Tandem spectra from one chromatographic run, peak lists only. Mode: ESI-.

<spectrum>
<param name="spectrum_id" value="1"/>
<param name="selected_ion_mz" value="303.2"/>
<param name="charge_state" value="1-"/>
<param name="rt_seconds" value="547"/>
<mz>303.2 303.2 289.2 256.3 256.2 212.2</mz>
<RelativeIntensity>1000 23 21 19 92 17</RelativeIntensity>
</spectrum>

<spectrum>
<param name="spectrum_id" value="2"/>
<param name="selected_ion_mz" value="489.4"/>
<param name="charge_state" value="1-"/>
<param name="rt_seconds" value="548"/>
<mz>429.4 427.4 407.3 281.2</mz>
<RelativeIntensity>1000 549 835 549</RelativeIntensity>
</spectrum>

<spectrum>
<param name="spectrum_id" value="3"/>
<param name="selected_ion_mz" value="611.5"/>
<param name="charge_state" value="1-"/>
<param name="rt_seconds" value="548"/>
<mz>282.3 281.2</mz>
<RelativeIntensity>159 1000</RelativeIntensity>
</spectrum>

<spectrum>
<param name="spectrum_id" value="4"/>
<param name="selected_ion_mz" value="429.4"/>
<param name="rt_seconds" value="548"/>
<mz>427.4 426.4 162.1 160.9</mz>
<RelativeIntensity>1000 363 392 461</RelativeIntensity>
</spectrum>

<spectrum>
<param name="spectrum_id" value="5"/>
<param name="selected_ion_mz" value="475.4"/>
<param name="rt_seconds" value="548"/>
<mz>475.4 473.4 126.9</mz>
<RelativeIntensity>802 1000 604</RelativeIntensity>
</spectrum>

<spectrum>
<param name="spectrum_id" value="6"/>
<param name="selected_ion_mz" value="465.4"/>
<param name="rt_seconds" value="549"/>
<mz>408.3 407.3 405.3 405.3 390.3 389.3 303.2</mz>
<RelativeIntensity>38 1000 49 48 48 666 66</RelativeIntensity>
</spectrum>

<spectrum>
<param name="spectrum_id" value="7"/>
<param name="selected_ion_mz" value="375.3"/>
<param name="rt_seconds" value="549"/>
<mz>281.3</mz>
<RelativeIntensity>1000</RelativeIntensity>
</spectrum>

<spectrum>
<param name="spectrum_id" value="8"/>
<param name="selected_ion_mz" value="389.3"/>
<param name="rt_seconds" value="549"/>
<mz>329.3</mz>
<RelativeIntensity>1000</RelativeIntensity>
</spectrum>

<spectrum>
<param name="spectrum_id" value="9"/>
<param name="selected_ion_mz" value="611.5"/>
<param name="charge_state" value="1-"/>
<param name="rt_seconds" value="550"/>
<mz>533.3 283.3 282.3 281.2</mz>
<RelativeIntensity>23 22 125 1000</RelativeIntensity>
</spectrum>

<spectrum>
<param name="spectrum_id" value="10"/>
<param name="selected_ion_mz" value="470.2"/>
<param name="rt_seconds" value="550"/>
<mz>470.3 410.3 409.3 408.3 392.3 391.3 390.3 215.0 200.2</mz>
<RelativeIntensity>179 200 1000 608 229 521 633 221 175</RelativeIntensity>
</spectrum>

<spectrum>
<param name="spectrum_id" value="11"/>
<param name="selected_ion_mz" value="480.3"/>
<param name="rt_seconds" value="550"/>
<mz>421.3 124.9 101.0</mz>
<RelativeIntensity>667 1000 667</RelativeIntensity>
</spectrum>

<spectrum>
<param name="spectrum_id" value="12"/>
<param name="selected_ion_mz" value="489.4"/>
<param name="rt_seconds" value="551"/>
<mz>343.2</mz>
<RelativeIntensity>1000</RelativeIntensity>
</spectrum>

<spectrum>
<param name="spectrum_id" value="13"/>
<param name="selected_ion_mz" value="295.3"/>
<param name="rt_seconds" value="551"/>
<mz>295.3</mz>
<RelativeIntensity>1000</RelativeIntensity>
</spectrum>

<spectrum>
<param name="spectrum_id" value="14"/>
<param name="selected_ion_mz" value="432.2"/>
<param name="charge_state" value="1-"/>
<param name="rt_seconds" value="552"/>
<mz>269.2</mz>
<RelativeIntensity>1000</RelativeIntensity>
</spectrum>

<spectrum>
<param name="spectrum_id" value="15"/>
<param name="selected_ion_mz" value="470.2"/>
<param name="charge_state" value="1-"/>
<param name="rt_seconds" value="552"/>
<mz>410.3 409.3 408.3 408.2 397.4 391.3 390.3 256.2</mz>
<RelativeIntensity>208 637 1000 110 170 262 500 119</RelativeIntensity>
</spectrum>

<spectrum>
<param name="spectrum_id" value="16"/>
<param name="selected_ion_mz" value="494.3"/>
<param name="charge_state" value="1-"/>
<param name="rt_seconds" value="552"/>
<mz>433.3 364.2 363.2 184.1 138.9 124.9</mz>
<RelativeIntensity>1000 246 412 513 273 203</RelativeIntensity>
</spectrum>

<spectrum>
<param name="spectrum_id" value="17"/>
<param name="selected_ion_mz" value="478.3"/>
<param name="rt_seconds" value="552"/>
<mz>126.9 124.9</mz>
<RelativeIntensity>1000 817</RelativeIntensity>
</spectrum>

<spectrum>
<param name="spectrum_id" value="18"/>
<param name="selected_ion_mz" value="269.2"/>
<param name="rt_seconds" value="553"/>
<mz>269.2</mz>
<RelativeIntensity>1000</RelativeIntensity>
</spectrum>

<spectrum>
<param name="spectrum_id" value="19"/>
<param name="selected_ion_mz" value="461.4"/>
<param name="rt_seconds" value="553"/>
<mz>461.4 444.4 443.4 443.4 419.4</mz>
<RelativeIntensity>610 695 453 1000 411</RelativeIntensity>
</spectrum>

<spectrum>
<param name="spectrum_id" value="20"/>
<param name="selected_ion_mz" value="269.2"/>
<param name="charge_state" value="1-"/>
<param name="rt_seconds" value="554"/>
<mz>269.2 102.7</mz>
<RelativeIntensity>1000 36</RelativeIntensity>
</spectrum>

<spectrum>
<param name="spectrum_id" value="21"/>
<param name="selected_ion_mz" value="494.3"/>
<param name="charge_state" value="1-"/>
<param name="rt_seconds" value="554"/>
<mz>433.3 433.3 364.2 363.2</mz>
<RelativeIntensity>328 565 220 1000</RelativeIntensity>
</spectrum>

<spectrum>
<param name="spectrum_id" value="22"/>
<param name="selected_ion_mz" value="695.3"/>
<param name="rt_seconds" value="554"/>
<mz>695.3 126.9</mz>
<RelativeIntensity>1000 266</RelativeIntensity>
</spectrum>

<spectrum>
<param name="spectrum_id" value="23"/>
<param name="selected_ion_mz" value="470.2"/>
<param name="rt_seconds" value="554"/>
<mz>470.4 410.3 409.3 409.3 408.3 392.3 391.2 390.3 133.7</mz>
<RelativeIntensity>379 286 617 502 683 216 643 1000 167</RelativeIntensity>
</spectrum>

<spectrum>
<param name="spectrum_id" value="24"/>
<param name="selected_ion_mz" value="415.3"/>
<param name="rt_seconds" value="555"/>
<mz>255.2</mz>
<RelativeIntensity>1000</RelativeIntensity>
</spectrum>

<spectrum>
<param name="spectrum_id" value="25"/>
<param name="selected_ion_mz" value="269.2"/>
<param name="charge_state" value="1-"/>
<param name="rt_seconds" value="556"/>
<mz>269.2</mz>
<RelativeIntensity>1000</RelativeIntensity>
</spectrum>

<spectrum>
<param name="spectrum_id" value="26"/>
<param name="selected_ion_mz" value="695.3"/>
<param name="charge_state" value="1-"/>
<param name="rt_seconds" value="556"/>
<mz>695.3 693.4 655.4 255.2 126.9</mz>
<RelativeIntensity>1000 121 134 155 233</RelativeIntensity>
</spectrum>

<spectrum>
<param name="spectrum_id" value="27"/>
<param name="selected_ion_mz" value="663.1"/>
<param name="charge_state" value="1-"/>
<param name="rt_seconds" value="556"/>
<mz>663.1 661.1 628.2 627.2 626.2 625.2 618.5 617.5 553.2 531.4 363.2 255.2 126.9 114.9</mz>
<RelativeIntensity>1000 438 103 194 99 115 190 298 113 106 105 120 215 86</RelativeIntensity>
</spectrum>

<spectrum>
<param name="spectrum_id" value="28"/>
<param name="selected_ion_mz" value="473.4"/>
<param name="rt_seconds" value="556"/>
<mz>473.4 219.1</mz>
<RelativeIntensity>1000 288</RelativeIntensity>
</spectrum>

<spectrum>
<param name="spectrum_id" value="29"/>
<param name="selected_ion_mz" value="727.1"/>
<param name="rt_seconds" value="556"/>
<mz>727.1 725.1 373.1 255.2 126.9</mz>
<RelativeIntensity>1000 383 163 151 424</RelativeIntensity>
</spectrum>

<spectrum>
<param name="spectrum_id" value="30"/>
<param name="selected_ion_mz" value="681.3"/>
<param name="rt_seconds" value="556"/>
<mz>681.3 126.9</mz>
<RelativeIntensity>222 1000</RelativeIntensity>
</spectrum>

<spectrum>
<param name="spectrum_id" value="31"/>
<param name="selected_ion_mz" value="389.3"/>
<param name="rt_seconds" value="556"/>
<mz>329.3</mz>
<RelativeIntensity>1000</RelativeIntensity>
</spectrum>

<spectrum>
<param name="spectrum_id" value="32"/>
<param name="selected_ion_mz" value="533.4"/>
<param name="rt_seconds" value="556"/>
<mz>533.4 475.4 474.4 473.4 126.9</mz>
<RelativeIntensity>48 83 802 1000 413</RelativeIntensity>
</spectrum>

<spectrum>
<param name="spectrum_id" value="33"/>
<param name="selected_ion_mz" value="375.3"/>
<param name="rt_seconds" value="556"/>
<mz>281.2</mz>
<RelativeIntensity>1000</RelativeIntensity>
</spectrum>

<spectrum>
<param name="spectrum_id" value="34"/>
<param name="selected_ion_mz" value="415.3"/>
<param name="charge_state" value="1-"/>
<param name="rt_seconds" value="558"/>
<mz>125.0</mz>
<RelativeIntensity>1000</RelativeIntensity>
</spectrum>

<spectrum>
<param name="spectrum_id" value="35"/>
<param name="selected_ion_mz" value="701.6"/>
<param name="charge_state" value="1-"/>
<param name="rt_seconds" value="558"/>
<mz>656.4 655.4 643.6 642.6 641.6 497.3 476.3 312.3 269.2 126.9</mz>
<RelativeIntensity>48 46 128 639 1000 35 72 194 62 68</RelativeIntensity>
</spectrum>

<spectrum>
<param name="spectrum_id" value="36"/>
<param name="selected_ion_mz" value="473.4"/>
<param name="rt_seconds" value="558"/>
<mz>473.4 473.3</mz>
<RelativeIntensity>1000 307</RelativeIntensity>
</spectrum>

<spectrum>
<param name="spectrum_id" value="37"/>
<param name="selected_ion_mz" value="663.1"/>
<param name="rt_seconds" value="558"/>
<mz>663.1 661.1 627.2 618.5 617.5 601.5 534.4 533.4 532.4 531.4 363.2 256.2 255.2 126.9</mz>
<RelativeIntensity>1000 443 241 302 569 422 141 109 115 187 437 126 328 193</RelativeIntensity>
</spectrum>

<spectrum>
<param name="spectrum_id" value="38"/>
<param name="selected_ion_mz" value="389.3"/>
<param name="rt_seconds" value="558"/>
<mz>329.3</mz>
<RelativeIntensity>1000</RelativeIntensity>
</spectrum>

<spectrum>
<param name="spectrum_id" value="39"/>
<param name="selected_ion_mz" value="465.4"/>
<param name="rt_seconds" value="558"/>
<mz>408.3 407.3 405.3 389.3 387.3</mz>
<RelativeIntensity>35 1000 62 409 37</RelativeIntensity>
</spectrum>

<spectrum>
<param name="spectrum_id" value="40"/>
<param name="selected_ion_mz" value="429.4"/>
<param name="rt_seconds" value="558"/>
<mz>429.2 383.4 365.2 269.2 126.9</mz>
<RelativeIntensity>446 470 771 1000 482</RelativeIntensity>
</spectrum>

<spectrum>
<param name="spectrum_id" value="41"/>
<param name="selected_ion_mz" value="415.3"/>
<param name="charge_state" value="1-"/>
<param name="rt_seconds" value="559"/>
<mz>255.2</mz>
<RelativeIntensity>1000</RelativeIntensity>
</spectrum>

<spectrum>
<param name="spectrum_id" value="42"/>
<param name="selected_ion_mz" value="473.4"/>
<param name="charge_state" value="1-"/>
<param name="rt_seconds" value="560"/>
<mz>473.4 473.4 219.1</mz>
<RelativeIntensity>1000 254 195</RelativeIntensity>
</spectrum>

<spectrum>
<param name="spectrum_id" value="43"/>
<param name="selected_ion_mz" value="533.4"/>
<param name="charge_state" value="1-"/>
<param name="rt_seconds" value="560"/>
<mz>475.4 474.4 473.4 126.9</mz>
<RelativeIntensity>78 399 1000 187</RelativeIntensity>
</spectrum>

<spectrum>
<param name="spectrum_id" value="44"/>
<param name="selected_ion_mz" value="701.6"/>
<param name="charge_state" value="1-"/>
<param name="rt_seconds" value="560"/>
<mz>655.4 643.6 642.6 641.6 560.3 496.3 476.3 456.3 312.3 312.3 305.0 269.2 265.0</mz>
<RelativeIntensity>27 156 506 1000 27 37 66 33 111 87 37 39 39</RelativeIntensity>
</spectrum>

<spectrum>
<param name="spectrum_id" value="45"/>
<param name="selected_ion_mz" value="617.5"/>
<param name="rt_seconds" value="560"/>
<mz>617.5 602.5 601.5 532.4 531.4 365.2 364.2 363.2 140.9 126.9 105.6</mz>
<RelativeIntensity>262 403 733 353 1000 167 362 851 240 489 213</RelativeIntensity>
</spectrum>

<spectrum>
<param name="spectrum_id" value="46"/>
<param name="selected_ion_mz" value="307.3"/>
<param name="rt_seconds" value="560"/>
<mz>307.3 306.3</mz>
<RelativeIntensity>1000 179</RelativeIntensity>
</spectrum>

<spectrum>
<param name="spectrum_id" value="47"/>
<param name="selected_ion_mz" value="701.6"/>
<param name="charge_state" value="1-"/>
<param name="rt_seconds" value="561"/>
<mz>656.4 655.4 643.6 643.6 643.4 642.6 641.6 516.3 496.3 427.3 313.3 312.3 305.0 126.9</mz>
<RelativeIntensity>25 25 25 191 24 434 1000 34 27 25 53 220 80 98</RelativeIntensity>
</spectrum>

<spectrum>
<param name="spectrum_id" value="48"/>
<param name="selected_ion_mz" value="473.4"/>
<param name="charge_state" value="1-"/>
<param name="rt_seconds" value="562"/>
<mz>473.4 387.3</mz>
<RelativeIntensity>1000 179</RelativeIntensity>
</spectrum>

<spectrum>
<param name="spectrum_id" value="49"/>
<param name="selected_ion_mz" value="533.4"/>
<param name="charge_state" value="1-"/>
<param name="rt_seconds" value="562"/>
<mz>533.3 475.4 474.4 473.4 126.9 108.5</mz>
<RelativeIntensity>33 57 346 1000 211 24</RelativeIntensity>
</spectrum>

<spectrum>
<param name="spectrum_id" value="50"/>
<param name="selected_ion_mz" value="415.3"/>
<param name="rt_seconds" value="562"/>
<mz>255.2</mz>
<RelativeIntensity>1000</RelativeIntensity>
</spectrum>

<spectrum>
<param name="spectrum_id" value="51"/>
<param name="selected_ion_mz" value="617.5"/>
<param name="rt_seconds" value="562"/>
<mz>617.5 602.4 601.5 532.4 531.4 364.2 363.2 140.9 126.9</mz>
<RelativeIntensity>367 376 1000 326 757 449 821 202 725</RelativeIntensity>
</spectrum>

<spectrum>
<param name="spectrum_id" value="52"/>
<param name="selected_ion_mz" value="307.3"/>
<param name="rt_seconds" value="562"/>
<mz>307.3 219.1</mz>
<RelativeIntensity>1000 322</RelativeIntensity>
</spectrum>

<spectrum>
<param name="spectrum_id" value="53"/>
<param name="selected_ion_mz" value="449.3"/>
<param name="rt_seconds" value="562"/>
<mz>434.3 433.3 405.3 364.2 363.2 136.0</mz>
<RelativeIntensity>156 752 160 376 1000 213</RelativeIntensity>
</spectrum>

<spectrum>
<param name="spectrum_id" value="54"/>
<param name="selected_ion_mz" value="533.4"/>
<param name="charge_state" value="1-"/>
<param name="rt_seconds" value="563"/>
<mz>533.4 475.4 474.4 473.4 126.9</mz>
<RelativeIntensity>53 85 363 1000 136</RelativeIntensity>
</spectrum>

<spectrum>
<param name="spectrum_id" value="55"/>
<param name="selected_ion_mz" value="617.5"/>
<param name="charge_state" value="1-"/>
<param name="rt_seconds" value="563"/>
<mz>617.5 603.5 602.5 601.5 532.4 531.4 364.2 363.2</mz>
<RelativeIntensity>455 223 379 1000 389 853 175 844</RelativeIntensity>
</spectrum>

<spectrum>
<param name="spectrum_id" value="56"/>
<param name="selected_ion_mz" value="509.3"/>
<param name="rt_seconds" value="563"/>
<mz>433.3 363.2 126.9</mz>
<RelativeIntensity>1000 610 584</RelativeIntensity>
</spectrum>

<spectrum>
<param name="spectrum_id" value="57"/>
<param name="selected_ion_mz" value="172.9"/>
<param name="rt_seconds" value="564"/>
<mz>136.9</mz>
<RelativeIntensity>1000</RelativeIntensity>
</spectrum>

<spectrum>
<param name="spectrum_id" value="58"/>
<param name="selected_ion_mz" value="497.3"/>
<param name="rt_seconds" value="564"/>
<mz>436.3 434.3 433.3 365.2 364.2 363.2 184.1 166.1 140.1 124.9</mz>
<RelativeIntensity>266 315 406 280 699 1000 441 329 343 259</RelativeIntensity>
</spectrum>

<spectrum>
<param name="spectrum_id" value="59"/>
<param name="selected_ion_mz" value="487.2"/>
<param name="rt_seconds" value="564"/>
<mz>153.1 126.9</mz>
<RelativeIntensity>79 1000</RelativeIntensity>
</spectrum>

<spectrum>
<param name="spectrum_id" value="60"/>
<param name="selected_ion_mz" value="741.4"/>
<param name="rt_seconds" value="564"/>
<mz>654.3 653.3 313.2 269.2 205.2 126.9</mz>
<RelativeIntensity>258 341 582 1000 371 217</RelativeIntensity>
</spectrum>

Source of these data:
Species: Asparagopsis taxiformis
Acquired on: Bruker timsTOF
Study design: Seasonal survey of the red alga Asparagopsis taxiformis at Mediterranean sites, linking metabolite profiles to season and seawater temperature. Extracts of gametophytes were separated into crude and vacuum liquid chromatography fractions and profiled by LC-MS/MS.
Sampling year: 2022
Material: gametophyte thalli
Time: Summer
Sample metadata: fractiontype: F'
Study: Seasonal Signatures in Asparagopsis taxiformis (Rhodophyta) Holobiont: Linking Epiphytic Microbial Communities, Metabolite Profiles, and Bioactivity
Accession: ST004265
